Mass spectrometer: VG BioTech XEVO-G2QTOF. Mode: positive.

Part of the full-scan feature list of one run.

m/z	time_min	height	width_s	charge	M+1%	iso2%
224.165	9.80	4.4e2	1	-	-	-
91.502	9.80	3.3e2	1	-	-	-
186.981	9.81	3.3e2	3	-	-	-
255.230	9.83	3.5e2	2	-	-	-
112.519	9.84	3.7e2	3	-	-	-
113.015	9.85	4.4e2	4	-	-	-
224.160	9.86	3.7e2	2	-	-	-
141.982	9.86	3.4e2	3	-	-	-
497.336	9.86	4.6e2	1	-	-	-
139.988	9.90	6.7e2	6	-	-	-
496.335	9.90	8.1e2	1	-	-	-
255.230	9.91	3.4e2	5	-	-	-
223.986	9.91	3.1e2	1	-	-	-
186.981	9.92	4.3e2	2	-	-	-
90.506	9.93	6.6e2	5	-	-	-
224.162	9.93	4.5e2	1	-	-	-
147.931	9.93	3.1e2	1	-	-	-
141.983	9.94	3.2e2	3	-	-	-
113.018	9.96	3.2e2	1	-	-	-
112.518	9.96	3.4e2	3	-	-	-
224.164	9.97	4.3e2	2	-	-	-
224.160	9.99	3.6e2	0	-	-	-
112.520	9.99	3.1e2	1	-	-	-
112.518	10.02	3.7e2	3	-	-	-
113.017	10.03	4.3e2	1	-	-	-
141.982	10.03	3.4e2	1	-	-	-
139.987	10.03	7.0e2	12	-	-	-
283.266	10.04	3.0e2	1	-	-	-
224.164	10.04	4.9e2	3	-	-	-
90.505	10.04	5.5e2	4	-	-	-
140.995	10.05	3.0e2	1	-	-	-
188.957	10.06	3.1e2	1	-	-	-
141.984	10.07	3.7e2	2	-	-	-
130.050	10.08	3.2e2	1	-	-	-
112.518	10.09	4.0e2	2	-	-	-
186.978	10.11	4.3e2	2	-	-	-
111.521	10.12	6.7e2	4	-	-	-
283.263	10.13	4.4e2	2	-	-	-
91.502	10.14	3.0e2	2	-	-	-
186.984	10.14	4.3e2	1	-	-	-
186.980	10.15	5.0e2	5	-	-	-
113.017	10.15	4.9e2	1	-	-	-
163.038	10.16	3.2e2	2	-	-	-
224.164	10.16	6.1e2	5	-	-	-
94.045	10.17	4.0e2	2	-	-	-
283.263	10.18	4.1e2	1	-	-	-
283.256	10.19	5.0e2	1	-	-	-
141.980	10.20	3.1e2	1	-	-	-
139.989	10.20	5.8e2	1	-	-	-
111.521	10.22	6.2e2	3	-	-	-
186.980	10.24	4.6e2	2	-	-	-
141.982	10.24	4.1e2	1	-	-	-
142.123	10.24	3.1e2	1	-	-	-
283.261	10.24	5.6e2	3	-	-	-
94.045	10.25	3.4e2	2	-	-	-
131.533	10.25	3.1e2	5	-	-	-
113.014	10.26	4.3e2	1	-	-	-
111.520	10.26	7.9e2	1	-	-	-
113.016	10.28	4.0e2	3	-	-	-
163.040	10.28	3.1e2	3	-	-	-
223.988	10.28	3.2e2	2	-	-	-
224.164	10.28	6.2e2	1	-	-	-
283.263	10.29	8.2e2	6	-	-	-
186.982	10.29	4.3e2	4	-	-	-
90.501	10.32	4.0e2	1	-	-	-
142.126	10.32	3.2e2	1	-	-	-
186.980	10.33	3.0e2	1	-	-	-
224.165	10.33	5.3e2	5	1	27	-
131.535	10.34	3.3e2	3	-	-	-
163.039	10.34	3.4e2	1	-	-	-
284.910	10.35	3.0e2	3	-	-	-
224.161	10.35	4.1e2	1	-	-	-
186.979	10.36	3.6e2	1	-	-	-
90.509	10.36	4.9e2	1	-	-	-
223.987	10.36	3.7e2	1	-	-	-
141.986	10.36	3.2e2	1	-	-	-
91.503	10.38	3.0e2	2	-	-	-
223.990	10.41	3.8e2	3	1	19	-
131.533	10.41	3.5e2	1	-	-	-
223.986	10.42	5.5e2	1	-	-	-
224.161	10.42	3.2e2	3	-	-	-
90.508	10.43	4.6e2	1	-	-	-
186.981	10.43	5.0e2	2	-	-	-
111.519	10.44	4.4e2	2	-	-	-
223.990	10.45	5.0e2	1	-	-	-
173.131	10.45	3.3e2	1	-	-	-
130.049	10.46	3.1e2	1	-	-	-
173.134	10.46	4.5e2	1	-	-	-
283.263	10.46	8.0e2	7	1	21	-
223.991	10.46	3.8e2	2	-	-	-
182.961	10.47	4.3e2	1	-	-	-
141.985	10.47	3.2e2	2	-	-	-
186.979	10.48	4.0e2	1	-	-	-
131.533	10.49	3.1e2	2	-	-	-
173.132	10.49	5.1e2	2	1	22	-
301.217	10.49	3.3e2	1	-	-	-
255.208	10.50	3.1e2	1	-	-	-
163.038	10.51	3.8e2	1	-	-	-
130.049	10.52	3.9e2	1	-	-	-
186.981	10.56	4.1e2	6	-	-	-
111.523	10.57	5.0e2	2	-	-	-
283.266	10.57	5.3e2	2	-	-	-
163.041	10.57	4.9e2	2	-	-	-
186.979	10.58	3.1e2	2	-	-	-
284.912	10.58	3.1e2	2	-	-	-
223.988	10.59	5.3e2	4	-	-	-
283.263	10.59	6.7e2	2	-	-	-
113.016	10.59	4.9e2	1	-	-	-
112.518	10.60	3.8e2	3	-	-	-
283.266	10.61	5.7e2	2	-	-	-
223.984	10.61	4.4e2	1	-	-	-
223.988	10.66	4.4e2	2	-	-	-
186.981	10.67	3.5e2	4	-	-	-
224.165	10.67	4.0e2	3	-	-	-
224.168	10.68	4.1e2	1	-	-	-
283.263	10.69	8.0e2	6	-	-	-
224.162	10.70	4.1e2	1	-	-	-
139.987	10.70	8.4e2	8	-	-	-
284.910	10.72	4.9e2	1	-	-	-
186.980	10.72	3.8e2	2	-	-	-
91.504	10.72	3.7e2	1	-	-	-
141.983	10.73	3.6e2	2	-	-	-
113.018	10.74	4.5e2	1	-	-	-
267.269	10.74	4.0e2	2	-	-	-
90.505	10.75	6.6e2	9	-	-	-
284.909	10.75	3.0e2	1	-	-	-
111.521	10.75	7.7e2	4	-	-	-
112.519	10.76	4.9e2	1	-	-	-
267.266	10.77	4.2e2	2	-	-	-
139.988	10.78	5.0e2	3	-	-	-
224.161	10.79	8.3e2	1	-	-	-
255.229	10.80	3.7e2	1	-	-	-
267.270	10.80	6.6e2	1	-	-	-
607.256	10.80	4.0e2	1	-	-	-
337.270	10.80	3.1e2	1	-	-	-
255.232	10.84	4.6e2	3	-	-	-
279.227	10.85	3.1e2	1	-	-	-
255.229	10.85	5.6e2	1	-	-	-
245.225	10.85	4.2e2	2	-	-	-
223.992	10.86	3.8e2	1	-	-	-
112.017	10.86	7.4e2	1	-	-	-
297.241	10.86	6.1e2	1	-	-	-
249.257	10.86	4.2e2	1	-	-	-
263.235	10.86	8.3e2	2	-	-	-
317.211	10.86	3.1e2	0	-	-	-
281.265	10.87	5.3e2	1	-	-	-
570.594	10.87	5.8e2	2	-	-	-
571.602	10.87	3.9e2	1	-	-	-
526.429	10.87	3.1e2	1	-	-	-
570.608	10.87	5.1e2	1	1	32	-
171.148	10.87	3.8e2	1	-	-	-
570.459	10.87	3.8e2	2	1	35	-
615.408	10.87	3.2e2	1	-	-	-
503.332	10.87	3.1e2	1	-	-	-
633.425	10.88	3.5e2	1	-	-	-
255.233	10.88	6.1e2	2	-	-	-
284.271	10.88	5.0e2	1	-	-	-
421.360	10.88	3.1e2	1	-	-	-
279.233	10.88	5.3e2	1	-	-	-
102.125	10.88	4.9e2	1	-	-	-
85.078	10.88	3.4e2	1	-	-	-
482.402	10.88	4.8e2	1	-	-	-
153.127	10.88	4.6e2	2	-	-	-
317.215	10.88	3.9e2	1	-	-	-
265.257	10.89	3.5e2	1	-	-	-
509.399	10.89	3.4e2	1	-	-	-
459.306	10.89	4.0e2	1	-	-	-
247.242	10.89	3.4e2	1	-	-	-
526.422	10.89	3.3e2	1	-	-	-
510.425	10.89	4.1e2	1	-	-	-
354.413	10.89	3.2e2	1	-	-	-
297.244	10.89	5.8e2	2	-	-	-
110.020	10.89	4.6e2	1	-	-	-
438.384	10.89	3.4e2	1	-	-	-
279.231	10.90	5.8e2	6	-	-	-
265.252	10.90	4.9e2	3	-	-	-
381.243	10.90	3.2e2	2	-	-	-
482.408	10.90	4.9e2	3	-	-	-
153.126	10.90	4.7e2	3	-	-	-
225.166	10.90	4.0e2	1	-	-	-
223.988	10.90	3.2e2	6	-	-	-
109.100	10.90	4.1e2	4	-	-	-
723.473	10.90	3.7e2	3	-	-	-
249.257	10.90	6.8e2	5	-	-	-
282.251	10.90	3.7e2	3	-	-	-
598.640	10.90	5.9e2	2	-	-	-
142.127	10.91	3.4e2	3	-	-	-
504.333	10.91	3.3e2	2	-	-	-
591.387	10.93	5.6e2	3	-	-	-
233.148	10.93	3.8e2	2	-	-	-
251.184	10.93	3.0e2	2	-	-	-
435.281	10.93	5.2e2	1	-	-	-
635.408	10.93	3.9e2	2	-	-	-
378.338	10.93	3.2e2	3	-	-	-
315.195	10.93	5.6e2	1	-	-	-
438.375	10.93	4.6e2	3	-	-	-
225.167	10.93	4.2e2	1	-	-	-
110.020	10.93	4.8e2	3	-	-	-
341.214	10.93	3.9e2	2	-	-	-
187.125	10.93	3.3e2	2	-	-	-
171.147	10.94	5.9e2	4	-	-	-
221.153	10.94	4.0e2	2	-	-	-
399.253	10.94	3.8e2	4	-	-	-
365.254	10.94	3.6e2	1	-	-	-
391.287	10.94	3.4e2	3	-	-	-
601.414	10.94	8.7e2	2	-	-	-
233.152	10.94	6.4e2	1	-	-	-
352.320	10.94	5.9e2	3	-	-	-
382.246	10.94	5.0e2	2	-	-	-
581.409	10.94	3.9e2	1	-	-	-
343.225	10.94	5.4e2	0	-	-	-
333.298	10.94	4.5e2	3	-	-	-
658.513	10.94	3.1e2	1	1	29	-
365.239	10.94	3.1e2	3	-	-	-
250.155	10.94	3.0e2	1	-	-	-
627.662	10.94	7.3e2	1	-	-	-
149.021	10.94	6.3e2	1	-	-	-
333.303	10.94	4.4e2	1	-	-	-
598.402	10.94	4.2e2	1	-	-	-
597.390	10.94	3.6e2	1	-	-	-
395.259	10.94	3.3e2	3	-	-	-
581.394	10.94	6.2e2	1	-	-	-
299.196	10.94	5.1e2	1	-	-	-
645.412	10.94	3.7e2	1	-	-	-
435.289	10.94	6.1e2	3	-	-	-
570.463	10.94	4.3e2	1	-	-	-
382.255	10.94	4.0e2	1	-	-	-
587.402	10.94	3.7e2	1	-	-	-
422.383	10.94	3.7e2	4	-	-	-
384.264	10.94	3.4e2	1	-	-	-
227.200	10.94	3.4e2	3	-	-	-
526.432	10.95	5.3e2	5	1	34	-
459.297	10.95	4.3e2	1	-	-	-
570.454	10.95	4.3e2	3	1	37	-
655.377	10.95	3.6e2	1	-	-	-
398.243	10.95	3.4e2	1	-	-	-
365.250	10.95	7.9e2	1	-	-	-
662.417	10.95	6.4e2	1	1	59	-
547.362	10.95	4.8e2	1	-	-	-
371.259	10.95	4.0e2	1	-	-	-
207.157	10.95	3.2e2	1	-	-	-
299.200	10.95	6.6e2	2	-	-	-
438.377	10.95	5.6e2	1	-	-	-
255.238	10.95	4.0e2	1	-	-	-
249.149	10.95	3.5e2	1	-	-	-
591.380	10.95	3.4e2	3	-	-	-
343.230	10.96	3.3e2	1	-	-	-
482.410	10.96	5.5e2	1	-	-	-
466.405	10.96	4.4e2	4	-	-	-
597.402	10.96	3.9e2	2	-	-	-
354.406	10.96	3.3e2	1	-	-	-
151.098	10.96	3.0e2	1	-	-	-
225.170	10.96	6.1e2	1	-	-	-
382.246	10.96	4.9e2	2	-	-	-
438.384	10.96	4.5e2	1	-	-	-
249.260	10.96	4.2e2	1	-	-	-
136.021	10.96	3.5e2	2	-	-	-
240.159	10.96	5.2e2	2	-	-	-
547.358	10.96	4.2e2	1	-	-	-
354.412	10.96	3.9e2	1	-	-	-
421.346	10.96	3.5e2	1	-	-	-
297.243	10.96	5.5e2	1	-	-	-
195.121	10.96	3.3e2	1	-	-	-
482.404	10.97	7.9e2	3	-	-	-
503.332	10.97	6.3e2	5	-	-	-
421.353	10.97	7.1e2	6	-	-	-
438.380	10.97	4.7e2	3	1	32	-
265.250	10.97	3.9e2	1	-	-	-
383.266	10.97	3.4e2	1	-	-	-
341.207	10.97	3.2e2	1	-	-	-
459.308	10.97	7.5e2	2	1	27	-
435.294	10.97	6.0e2	1	-	-	-
626.651	10.97	5.7e2	1	-	-	-
249.255	10.97	3.4e2	2	-	-	-
163.112	10.97	5.4e2	3	-	-	-
482.398	10.98	6.7e2	1	-	-	-
315.199	10.98	5.5e2	1	-	-	-
615.413	10.98	7.6e2	1	-	-	-
415.285	10.98	5.7e2	2	-	-	-
422.387	10.98	3.8e2	2	-	-	-
226.183	10.98	4.2e2	1	-	-	-
415.276	10.98	3.5e2	1	1	38	-
617.434	10.98	3.1e2	1	-	-	-
128.107	10.98	5.1e2	2	-	-	-
616.402	10.98	3.9e2	1	-	-	-
549.172	10.98	3.2e2	2	-	-	-
465.374	10.98	3.1e2	1	-	-	-
352.317	10.98	3.7e2	1	-	-	-
371.252	10.98	3.4e2	2	-	-	-
255.230	10.98	4.5e2	1	-	-	-
153.137	10.99	3.8e2	1	-	-	-
466.407	10.99	3.5e2	1	-	-	-
153.126	10.99	3.3e2	1	-	-	-
179.069	10.99	6.2e2	2	-	-	-
151.095	10.99	4.0e2	2	-	-	-
245.117	10.99	3.8e2	1	-	-	-
316.197	11.00	4.0e2	1	-	-	-
124.087	11.00	3.4e2	5	-	-	-
249.261	11.00	3.1e2	1	-	-	-
153.132	11.00	3.9e2	1	-	-	-
235.136	11.00	3.1e2	1	-	-	-
626.662	11.00	6.4e2	1	-	-	-
333.306	11.00	4.3e2	1	-	-	-
293.211	11.00	3.1e2	1	-	-	-
128.109	11.01	5.3e2	1	-	-	-
282.250	11.01	3.1e2	3	-	-	-
240.160	11.01	4.9e2	2	-	-	-
459.302	11.01	4.8e2	2	-	-	-
255.233	11.01	4.4e2	3	-	-	-
752.209	11.01	4.2e2	1	-	-	-
354.413	11.01	3.7e2	1	-	-	-
268.083	11.01	3.7e2	2	-	-	-
547.367	11.01	3.6e2	1	-	-	-
710.205	11.01	8.0e2	1	-	-	-
377.322	11.01	4.9e2	2	-	-	-
711.377	11.01	3.2e2	1	1	38	-
710.217	11.01	7.1e2	1	-	-	-
752.219	11.01	4.4e2	1	-	-	-
207.161	11.01	3.2e2	1	-	-	-
635.420	11.01	3.1e2	1	-	-	-
356.350	11.02	4.0e2	1	-	-	-
333.295	11.02	3.4e2	2	-	-	-
599.426	11.02	3.9e2	1	-	-	-
415.285	11.02	3.1e2	1	-	-	-
731.136	11.02	6.4e2	2	-	-	-
315.193	11.02	4.9e2	1	-	-	-
153.128	11.02	4.1e2	1	-	-	-
763.235	11.02	4.5e2	1	-	-	-
381.250	11.02	3.7e2	1	-	-	-
391.293	11.02	3.4e2	1	-	-	-
600.422	11.02	3.2e2	1	-	-	-
187.127	11.02	3.5e2	2	-	-	-
778.260	11.02	5.9e2	1	1	33	-
293.214	11.02	5.0e2	1	-	-	-
731.160	11.02	4.4e2	2	-	-	-
635.429	11.02	3.2e2	3	-	-	-
415.288	11.02	3.1e2	1	-	-	-
693.191	11.03	8.3e2	2	-	-	-
111.020	11.03	8.1e2	5	-	-	-
279.226	11.03	3.2e2	1	-	-	-
615.400	11.03	6.3e2	1	-	-	-
381.244	11.03	4.1e2	1	-	-	-
421.353	11.03	3.6e2	2	-	-	-
251.185	11.03	3.2e2	1	-	-	-
130.159	11.03	5.0e2	1	-	-	-
255.229	11.03	3.7e2	1	-	-	-
356.357	11.04	4.8e2	2	-	-	-
268.269	11.04	3.8e2	1	-	-	-
170.098	11.04	3.0e2	4	-	-	-
207.157	11.04	4.2e2	1	-	-	-
254.154	11.04	3.5e2	5	-	-	-
282.255	11.04	3.4e2	1	-	-	-
171.137	11.04	3.1e2	2	-	-	-
315.252	11.05	4.3e2	1	-	-	-
459.310	11.05	4.3e2	1	-	-	-
153.138	11.05	4.2e2	2	-	-	-
415.282	11.05	3.7e2	1	1	24	-
356.351	11.05	5.2e2	2	1	27	-
616.413	11.05	3.8e2	1	-	-	-
315.193	11.05	3.2e2	1	-	-	-
542.263	11.05	4.2e2	0	-	-	-
112.087	11.06	3.7e2	1	-	-	-
609.299	11.06	3.4e2	1	-	-	-
200.165	11.06	3.4e2	1	-	-	-
391.286	11.06	4.6e2	1	-	-	-
611.320	11.06	3.8e2	3	-	-	-
255.231	11.06	3.6e2	1	-	-	-
104.109	11.06	3.1e2	1	-	-	-
124.089	11.06	3.7e2	0	-	-	-
158.119	11.06	3.3e2	1	-	-	-
794.255	11.06	6.5e2	1	-	-	-
279.231	11.06	3.7e2	2	-	-	-
599.398	11.06	3.2e2	1	-	-	-
240.161	11.07	5.6e2	1	-	-	-
563.190	11.07	3.1e2	1	-	-	-
187.125	11.07	4.4e2	1	-	-	-
282.253	11.07	3.1e2	1	-	-	-
591.394	11.07	3.0e2	1	-	-	-
255.226	11.07	3.5e2	1	-	-	-
284.266	11.07	3.4e2	1	-	-	-
293.211	11.07	3.7e2	2	-	-	-
242.284	11.07	3.2e2	1	-	-	-
279.099	11.07	3.1e2	1	-	-	-
240.158	11.08	7.1e2	1	-	-	-
615.414	11.08	4.2e2	1	-	-	-
295.227	11.08	3.2e2	2	-	-	-
149.023	11.08	6.5e2	4	-	-	-
153.140	11.08	4.9e2	1	-	-	-
268.273	11.08	3.1e2	1	-	-	-
200.163	11.09	3.7e2	2	-	-	-
391.282	11.09	4.7e2	4	-	-	-
279.234	11.09	3.5e2	1	-	-	-
236.145	11.09	3.4e2	3	-	-	-
158.117	11.09	3.4e2	2	-	-	-
153.128	11.09	3.2e2	3	-	-	-
297.241	11.09	3.2e2	2	-	-	-
245.114	11.09	4.4e2	4	-	-	-
354.411	11.11	4.8e2	2	-	-	-
153.134	11.11	5.1e2	2	-	-	-
112.088	11.11	3.8e2	2	-	-	-
